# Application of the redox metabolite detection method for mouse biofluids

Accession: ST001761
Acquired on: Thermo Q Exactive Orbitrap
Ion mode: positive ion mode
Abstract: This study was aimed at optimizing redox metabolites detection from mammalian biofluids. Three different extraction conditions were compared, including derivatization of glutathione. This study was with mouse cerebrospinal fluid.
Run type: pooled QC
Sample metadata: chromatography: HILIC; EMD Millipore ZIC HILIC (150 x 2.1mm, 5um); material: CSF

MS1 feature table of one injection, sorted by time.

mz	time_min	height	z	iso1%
248.095	7.50	2.7e4	-	-
332.005	7.50	2.5e4	-	-
118.068	7.50	2.5e4	-	-
496.420	7.50	2.3e4	-	-
126.066	7.50	1.8e4	-	-
127.076	7.52	8.3e4	-	-
156.074	7.52	6.9e4	-	-
119.049	7.52	5.5e4	-	-
147.044	7.52	4.7e4	-	-
557.246	7.52	2.9e4	-	-
172.141	7.52	2.8e4	-	-
74.060	7.52	2.5e4	-	-
180.102	7.52	2.4e4	-	-
231.058	7.52	2.1e4	-	-
450.023	7.55	7.4e4	-	-
201.050	7.55	4.5e4	-	-
150.076	7.55	3.1e4	-	-
256.175	7.55	2.8e4	-	-
229.199	7.55	2.5e4	-	-
268.190	7.55	2.3e4	-	-
449.039	7.60	5.7e4	-	-
197.975	7.60	5.4e4	-	-
277.040	7.60	3.9e4	-	-
296.072	7.60	3.4e4	-	-
173.081	7.60	3.4e4	-	-
164.067	7.62	7.9e4	-	-
251.988	7.62	5.7e4	-	-
122.060	7.62	2.8e4	-	-
273.253	7.62	2.6e4	-	-
157.122	7.62	2.6e4	-	-
408.272	7.65	6.5e4	-	-
364.136	7.65	4.7e4	-	-
175.071	7.65	4.5e4	-	-
448.349	7.65	3.0e4	-	-
333.299	7.65	2.7e4	-	-
223.063	7.65	2.5e4	-	-
111.117	7.65	2.4e4	-	-
153.066	7.65	2.3e4	-	-
483.408	7.65	2.2e4	-	-
142.134	7.65	2.0e4	-	-
254.024	7.65	1.9e4	-	-
146.081	7.67	1.1e5	-	-
171.076	7.67	4.8e4	-	-
218.987	7.67	4.2e4	-	-
99.055	7.67	3.2e4	-	-
150.128	7.67	3.2e4	-	-
82.014	7.67	3.2e4	-	-
387.103	7.67	2.8e4	-	-
319.078	7.67	2.5e4	-	-
160.120	7.67	2.1e4	-	-
274.103	7.70	1.2e5	-	-
143.081	7.70	6.4e4	-	-
278.268	7.70	2.8e4	-	-
234.149	7.70	2.7e4	-	-
142.086	7.70	2.4e4	-	-
254.175	7.70	2.4e4	-	-
159.100	7.70	2.2e4	-	-
143.118	7.70	2.1e4	-	-
250.086	7.72	7.9e4	-	-
329.061	7.72	5.0e4	-	-
231.097	7.72	3.0e4	-	-
685.202	7.72	3.0e4	-	-
684.611	7.72	2.9e4	-	-
208.133	7.72	2.7e4	-	-
277.103	7.72	2.5e4	-	-
156.065	7.72	2.4e4	-	-
601.522	7.72	2.2e4	-	-
200.201	7.72	2.1e4	-	-
172.133	7.75	8.5e4	-	-
422.028	7.77	6.2e4	-	-
489.360	7.77	3.4e4	-	-
229.109	7.77	2.7e4	-	-
227.111	7.77	2.5e4	-	-
234.982	7.77	2.1e4	-	-
229.154	7.80	8.4e4	-	-
144.065	7.80	6.3e4	-	-
312.976	7.80	3.5e4	-	-
266.961	7.80	3.3e4	-	-
448.349	7.80	3.0e4	-	-
247.165	7.80	2.6e4	-	-
306.300	7.80	2.4e4	-	-
312.228	7.80	2.3e4	-	-
183.162	7.82	9.5e4	-	-
404.236	7.82	3.2e4	-	-
203.143	7.82	3.0e4	-	-
185.159	7.82	2.9e4	-	-
423.012	7.85	7.0e4	-	-
148.982	7.85	5.1e4	-	-
244.118	7.85	2.7e4	-	-
170.118	7.85	2.6e4	-	-
127.112	7.85	2.3e4	-	-
212.164	7.85	2.0e4	-	-
395.017	7.87	1.1e5	-	-
318.079	7.87	7.1e4	-	-
155.010	7.87	5.2e4	-	-
126.895	7.87	3.2e4	-	-
168.138	7.87	2.8e4	-	-
279.180	7.87	2.6e4	-	-
251.070	7.87	2.3e4	-	-
236.113	7.87	2.2e4	-	-
